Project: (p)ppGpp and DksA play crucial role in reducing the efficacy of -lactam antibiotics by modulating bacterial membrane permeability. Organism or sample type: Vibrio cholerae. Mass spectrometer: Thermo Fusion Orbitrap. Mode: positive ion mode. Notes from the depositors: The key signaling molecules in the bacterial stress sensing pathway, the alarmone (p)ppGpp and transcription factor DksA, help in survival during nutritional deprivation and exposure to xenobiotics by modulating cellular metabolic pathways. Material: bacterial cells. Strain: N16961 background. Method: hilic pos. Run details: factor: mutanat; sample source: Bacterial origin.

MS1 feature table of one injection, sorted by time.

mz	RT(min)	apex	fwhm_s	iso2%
287.269	2.37	7.5e3	9	-
513.572	2.37	7.3e3	7	-
421.669	2.37	7.2e3	9	-
306.243	2.37	5.5e3	14	-
326.378	2.40	5.3e4	9	-
246.784	2.40	2.3e4	33	-
475.954	2.40	1.9e4	14	-
439.995	2.40	1.7e4	28	-
422.024	2.40	1.3e4	28	-
215.125	2.40	8.2e3	40	-
98.919	2.40	6.4e3	39	-
218.175	2.43	4.0e4	23	-
252.189	2.43	1.4e4	295	-
248.222	2.43	1.3e4	11	-
297.240	2.43	9.3e3	77	-
495.601	2.43	8.8e3	9	-
511.931	2.43	8.0e3	23	-
721.506	2.43	7.9e3	11	-
195.123	2.43	7.0e3	25	-
264.253	2.43	5.9e3	14	-
525.281	2.43	5.6e3	14	-
453.167	2.46	6.5e4	32	-
258.279	2.46	2.6e4	11	-
551.250	2.46	1.4e4	16	-
580.760	2.46	1.4e4	23	-
271.075	2.46	1.3e4	12	-
594.791	2.46	1.2e4	17	-
312.038	2.46	9.8e3	19	-
416.921	2.46	9.4e3	23	-
546.662	2.46	9.4e3	19	-
146.027	2.46	8.5e3	11	-
633.993	2.46	7.8e3	17	-
115.075	2.46	6.1e3	51	-
524.307	2.46	5.4e3	16	-
295.066	2.49	8.3e4	21	-
181.028	2.49	4.2e4	46	-
285.290	2.49	3.6e4	11	-
382.823	2.49	2.9e4	19	-
322.867	2.49	2.9e4	19	-
432.895	2.49	2.8e4	25	-
306.869	2.49	2.7e4	9	-
396.800	2.49	2.6e4	21	-
366.064	2.49	2.5e4	30	-
137.025	2.49	2.4e4	18	-
320.989	2.49	2.2e4	21	-
222.977	2.49	2.2e4	9	-
324.864	2.49	2.0e4	19	-
214.253	2.49	2.0e4	11	-
136.952	2.49	1.9e4	7	-
477.006	2.49	1.8e4	7	-
274.081	2.49	1.7e4	17	-
590.797	2.49	1.3e4	16	-
395.400	2.49	1.1e4	9	-
175.029	2.49	1.1e4	17	-
448.254	2.49	9.6e3	21	-
532.685	2.49	9.2e3	17	-
504.831	2.49	9.0e3	21	-
484.130	2.49	8.0e3	16	-
187.126	2.49	7.0e3	61	-
137.144	2.49	6.9e3	16	-
154.072	2.49	6.4e3	18	-
611.185	2.49	6.1e3	25	-
522.597	2.49	6.1e3	19	-
232.960	2.49	5.8e3	14	-
689.167	2.49	5.5e3	21	-
137.107	2.49	5.5e3	11	-
196.984	2.52	8.4e4	19	-
170.092	2.52	7.5e4	21	-
175.999	2.52	7.2e4	21	-
458.905	2.52	5.1e4	17	-
442.931	2.52	4.7e4	16	-
460.903	2.52	4.3e4	17	-
214.956	2.52	3.1e4	19	-
360.363	2.52	2.5e4	9	-
119.035	2.52	2.4e4	23	-
500.104	2.52	2.2e4	21	-
110.035	2.52	1.8e4	19	-
215.139	2.52	1.7e4	10	-
601.035	2.52	1.4e4	17	-
158.012	2.52	1.2e4	44	-
218.943	2.52	1.2e4	23	-
505.184	2.52	1.1e4	33	-
333.022	2.52	1.0e4	14	-
309.227	2.52	1.0e4	42	-
530.688	2.52	1.0e4	19	-
252.181	2.52	9.1e3	91	-
566.937	2.52	8.7e3	14	-
177.997	2.52	8.3e3	16	-
396.919	2.52	6.9e3	26	-
256.264	2.52	6.5e3	25	-
110.071	2.52	5.3e3	12	-
140.002	2.55	5.3e4	44	-
152.057	2.55	4.8e4	32	-
444.929	2.55	3.4e4	19	-
398.797	2.55	2.9e4	19	-
348.092	2.55	2.6e4	32	-
592.794	2.55	2.2e4	19	-
137.030	2.55	2.1e4	17	-
454.171	2.55	1.9e4	30	-
462.900	2.55	1.4e4	17	-
327.107	2.55	1.4e4	28	-
704.973	2.55	1.1e4	10	-
649.967	2.55	1.1e4	16	-
184.064	2.55	1.0e4	17	-
174.973	2.55	9.6e3	21	-
452.322	2.55	9.5e3	49	-
610.765	2.55	9.1e3	17	-
191.048	2.55	9.0e3	10	-
354.226	2.55	8.2e3	67	-
568.934	2.55	8.1e3	17	-
516.983	2.55	7.3e3	9	-
136.948	2.55	6.8e3	7	-
360.961	2.55	6.6e3	17	-
434.245	2.55	6.0e3	19	-
282.279	2.55	5.6e3	25	-
437.998	2.58	3.4e4	28	-
331.125	2.58	3.3e4	10	-
430.898	2.58	3.2e4	25	-
137.027	2.58	2.8e4	19	-
674.967	2.58	2.6e4	19	-
166.951	2.58	2.6e4	9	-
342.989	2.58	2.0e4	21	-
640.869	2.58	1.9e4	17	-
137.141	2.58	1.5e4	17	-
137.029	2.58	1.5e4	21	-
608.768	2.58	1.3e4	17	-
505.037	2.58	1.3e4	14	-
624.895	2.58	1.1e4	12	-
420.319	2.58	1.0e4	70	-
175.133	2.58	9.7e3	107	-
141.164	2.58	9.5e3	97	-
702.975	2.58	9.2e3	14	-
790.731	2.58	8.5e3	14	-
199.108	2.58	8.2e3	21	-
334.303	2.58	7.6e3	33	-
348.996	2.58	7.1e3	10	-
626.893	2.58	6.7e3	16	-
839.289	2.58	6.6e3	17	-
137.066	2.61	4.9e4	12	-
340.991	2.61	4.7e4	23	-
642.866	2.61	2.5e4	19	-
227.103	2.61	2.4e4	14	-
234.917	2.61	2.2e4	23	-
380.826	2.61	2.1e4	21	-
676.964	2.61	1.9e4	19	-
114.066	2.61	1.4e4	17	-
514.986	2.61	1.3e4	17	-
644.863	2.61	1.3e4	17	-
400.794	2.61	1.2e4	17	-
175.030	2.61	1.1e4	7	-
137.107	2.61	1.1e4	9	-
446.926	2.61	1.0e4	16	-
434.893	2.61	1.0e4	21	-
328.115	2.61	8.4e3	28	-
499.338	2.61	8.4e3	16	-
296.070	2.61	7.9e3	17	-
660.991	2.61	7.6e3	14	-
606.771	2.61	7.0e3	16	-
136.038	2.61	6.9e3	19	-
456.755	2.61	6.7e3	14	-
290.233	2.61	6.2e3	10	-
203.223	2.61	6.1e3	17	-
100.076	2.61	5.2e3	12	-
184.181	2.61	5.2e3	23	-
404.143	2.64	8.4e4	19	-
311.146	2.64	4.9e4	16	-
216.232	2.64	2.7e4	9	-
160.031	2.64	2.2e4	21	-
136.621	2.64	2.0e4	12	-
370.174	2.64	1.4e4	12	-
394.921	2.64	1.3e4	21	-
647.969	2.64	1.3e4	19	-
414.924	2.64	1.2e4	23	-
658.994	2.64	8.9e3	17	-
364.852	2.64	8.7e3	19	-
276.253	2.64	7.3e3	46	-
452.880	2.64	7.1e3	21	-
548.659	2.64	6.9e3	19	-
359.966	2.64	6.6e3	12	-
322.259	2.64	6.3e3	10	-
310.222	2.64	6.1e3	16	-
200.023	2.64	5.4e3	14	-
332.218	2.67	8.8e4	14	-
272.186	2.67	5.5e4	9	-
427.088	2.67	4.2e4	14	-
137.473	2.67	2.1e4	14	-
232.118	2.67	2.1e4	12	-
270.108	2.67	1.9e4	21	-
364.982	2.67	1.7e4	14	-
177.006	2.67	1.2e4	21	-
120.966	2.67	9.9e3	30	-
204.028	2.67	9.8e3	25	-
177.008	2.67	9.6e3	17	-
543.135	2.67	9.0e3	21	-
564.787	2.67	9.0e3	23	-
578.763	2.67	8.7e3	19	-
616.152	2.67	8.0e3	12	-
678.962	2.67	7.3e3	10	-
199.169	2.67	6.2e3	37	-
389.131	2.67	5.7e3	11	-
314.217	2.67	5.6e3	33	-
99.081	2.67	5.4e3	19	-
318.316	2.70	4.9e4	7	-
266.088	2.70	2.5e4	23	-
403.255	2.70	2.0e4	12	-
136.952	2.70	1.8e4	12	-
164.057	2.70	1.2e4	21	-
329.005	2.70	1.1e4	14	-
366.979	2.70	1.0e4	9	-
506.828	2.70	1.0e4	21	-
411.114	2.70	1.0e4	12	-
222.020	2.70	8.6e3	16	-
284.099	2.70	8.4e3	21	-
378.947	2.70	7.7e3	23	-
250.913	2.70	7.3e3	14	-
323.299	2.70	5.9e3	33	-
380.945	2.70	5.4e3	14	-
269.101	2.73	4.6e4	25	-
402.021	2.73	1.3e4	28	-
284.295	2.73	6.4e3	39	-
172.153	2.73	6.1e3	37	-
450.102	2.75	8.3e4	11	-
326.148	2.75	2.9e4	11	-
303.990	2.75	1.8e4	7	-
338.261	2.75	1.3e4	9	-
267.134	2.75	1.0e4	12	-
244.264	2.78	8.0e4	11	-
412.146	2.78	5.0e4	11	-
304.363	2.78	3.9e4	9	-
304.234	2.78	3.7e4	7	-
434.128	2.78	3.5e4	9	-
304.240	2.78	2.5e4	9	-
304.249	2.78	2.5e4	7	-
305.716	2.78	2.2e4	7	-
304.610	2.78	2.0e4	7	-
302.894	2.78	2.0e4	11	-
212.237	2.78	1.7e4	7	-
314.342	2.78	1.4e4	9	-
158.096	2.78	6.0e3	9	-
268.049	2.78	5.6e3	11	-
520.190	2.81	1.2e4	19	-
292.046	2.81	9.7e3	23	-
707.706	2.81	8.3e3	11	-
635.770	2.81	8.0e3	7	-
306.264	2.81	7.0e3	26	-
600.836	2.81	5.3e3	7	-
425.952	2.84	9.1e4	11	55
627.120	2.84	8.6e4	7	-
246.206	2.84	6.7e4	19	-
543.205	2.84	4.7e4	11	-
318.202	2.84	4.5e4	16	-
499.885	2.84	4.5e4	11	-
665.076	2.84	4.4e4	7	-
409.978	2.84	4.3e4	11	-
501.882	2.84	3.8e4	11	44
168.066	2.84	3.3e4	9	-
320.145	2.84	2.8e4	11	-
144.066	2.84	2.6e4	9	-
649.102	2.84	2.5e4	7	-
739.008	2.84	2.4e4	7	-
411.976	2.84	1.8e4	11	-
557.843	2.84	1.4e4	9	-
137.107	2.84	1.2e4	11	-
464.174	2.84	1.2e4	7	-
246.097	2.84	1.1e4	7	-
587.427	2.84	9.5e3	7	-
349.197	2.84	9.0e3	9	-
394.004	2.84	8.0e3	7	-
315.548	2.84	7.6e3	7	-
709.703	2.84	7.2e3	9	-
469.934	2.84	5.2e3	7	-
290.284	2.87	3.9e4	9	-
566.150	2.87	3.2e4	9	-
483.911	2.87	2.9e4	11	-
485.908	2.87	2.7e4	11	-
575.815	2.87	2.1e4	11	-
452.971	2.87	2.1e4	9	-
559.841	2.87	1.8e4	11	-
577.812	2.87	1.6e4	11	-
573.818	2.87	1.6e4	9	-
633.773	2.87	1.4e4	9	-
528.194	2.87	1.3e4	7	-
401.167	2.87	1.3e4	7	-
167.091	2.87	1.1e4	18	-
335.158	2.87	1.0e4	12	-
467.937	2.87	8.7e3	7	-
647.750	2.87	7.9e3	7	-
550.175	2.87	7.8e3	9	-
166.072	2.90	8.5e4	19	-
189.073	2.90	7.0e4	19	-
162.058	2.90	4.4e4	7	-
328.223	2.90	4.3e4	19	-
412.321	2.90	3.2e4	9	-
275.075	2.90	3.1e4	23	-
253.093	2.90	2.7e4	25	-
294.145	2.90	2.0e4	7	-
318.191	2.90	1.6e4	16	-
630.382	2.90	1.3e4	7	-
310.310	2.90	1.0e4	16	-
347.736	2.90	7.0e3	21	-
164.022	2.90	6.8e3	14	-
349.008	2.90	6.3e3	21	-
359.229	2.93	8.0e4	14	-
364.136	2.93	7.0e4	7	-
126.066	2.93	5.5e4	19	-
284.331	2.93	5.0e4	9	-
226.082	2.93	3.2e4	5	-
346.310	2.93	1.9e4	9	-
287.780	2.93	1.6e4	7	-
356.158	2.93	1.3e4	12	-
397.184	2.93	1.2e4	16	-
324.156	2.93	1.0e4	7	-
402.938	2.93	9.2e3	19	-
79.990	2.93	8.7e3	44	-
392.218	2.93	8.7e3	7	-
817.714	2.93	8.2e3	7	-
437.642	2.93	7.9e3	11	-
297.217	2.93	6.6e3	26	-
116.053	2.93	6.5e3	9	-
237.110	2.96	3.1e4	11	-
316.309	2.96	2.4e4	9	-
640.403	2.96	1.6e4	7	-
413.338	2.96	8.5e3	14	-
445.120	2.96	7.3e3	11	-
304.187	2.99	8.7e4	9	-
389.239	2.99	5.3e4	7	-
364.187	2.99	3.4e4	7	-
397.354	2.99	2.3e4	9	-
276.268	2.99	1.2e4	7	-
127.073	2.99	9.9e3	14	-
251.205	2.99	9.1e3	189	-
284.295	2.99	8.7e3	26	-
664.458	2.99	5.6e3	12	-
263.139	3.02	8.0e4	9	-
446.261	3.02	6.2e4	9	-
274.176	3.02	5.0e4	7	-
399.260	3.02	4.6e4	7	-
457.248	3.02	4.4e4	9	-
150.112	3.02	3.9e4	7	-
416.251	3.02	3.7e4	7	-
460.277	3.02	3.0e4	7	-
443.286	3.02	2.9e4	12	-
430.266	3.02	1.8e4	7	-
203.043	3.02	1.4e4	26	-
439.292	3.02	1.3e4	7	-
272.186	3.02	1.2e4	7	-
312.151	3.02	8.9e3	12	-
470.297	3.02	7.0e3	9	-
328.127	3.05	8.8e4	7	-
276.155	3.05	8.7e4	5	-
189.123	3.05	8.5e4	5	-
314.207	3.05	8.0e4	7	-
320.182	3.05	7.1e4	7	-
361.208	3.05	6.4e4	7	-
331.198	3.05	5.5e4	5	-
494.228	3.05	5.0e4	7	-
425.276	3.05	4.3e4	10	-
456.282	3.05	3.8e4	7	-
429.271	3.05	3.2e4	7	-
302.284	3.05	3.0e4	7	-
486.292	3.05	2.7e4	7	-
385.245	3.05	2.6e4	9	-
302.150	3.05	2.6e4	7	-
601.356	3.05	2.3e4	7	-
665.350	3.05	2.3e4	7	-
490.265	3.05	2.2e4	37	-
317.182	3.05	2.2e4	9	-
254.967	3.05	2.1e4	14	-
223.135	3.05	2.0e4	19	-
366.083	3.05	1.9e4	7	-
350.171	3.05	1.9e4	7	-
391.219	3.05	1.8e4	7	-
415.255	3.05	1.8e4	7	-
402.234	3.05	1.7e4	11	-
194.048	3.05	1.7e4	9	-
516.303	3.05	1.7e4	7	-
112.120	3.05	1.7e4	9	-
346.223	3.05	1.4e4	11	-
90.066	3.05	1.4e4	19	-
490.287	3.05	1.4e4	7	-
260.186	3.05	1.1e4	28	-
132.102	3.05	8.5e3	32	-
502.244	3.05	8.3e3	33	-
255.243	3.05	8.2e3	37	-
108.056	3.05	6.3e3	24	-
199.169	3.05	5.8e3	23	-
320.295	3.08	8.8e4	9	-
300.192	3.08	7.9e4	9	-
323.039	3.08	7.7e4	5	-
242.284	3.08	5.6e4	12	-
567.277	3.08	5.4e4	7	-
348.326	3.08	5.2e4	7	-
330.202	3.08	5.1e4	10	-
112.036	3.08	4.1e4	10	-
318.279	3.08	4.0e4	7	-
112.065	3.08	3.7e4	9	-
361.140	3.08	3.4e4	7	-
347.193	3.08	3.3e4	7	-
394.197	3.08	3.0e4	10	-
459.281	3.08	3.0e4	7	-
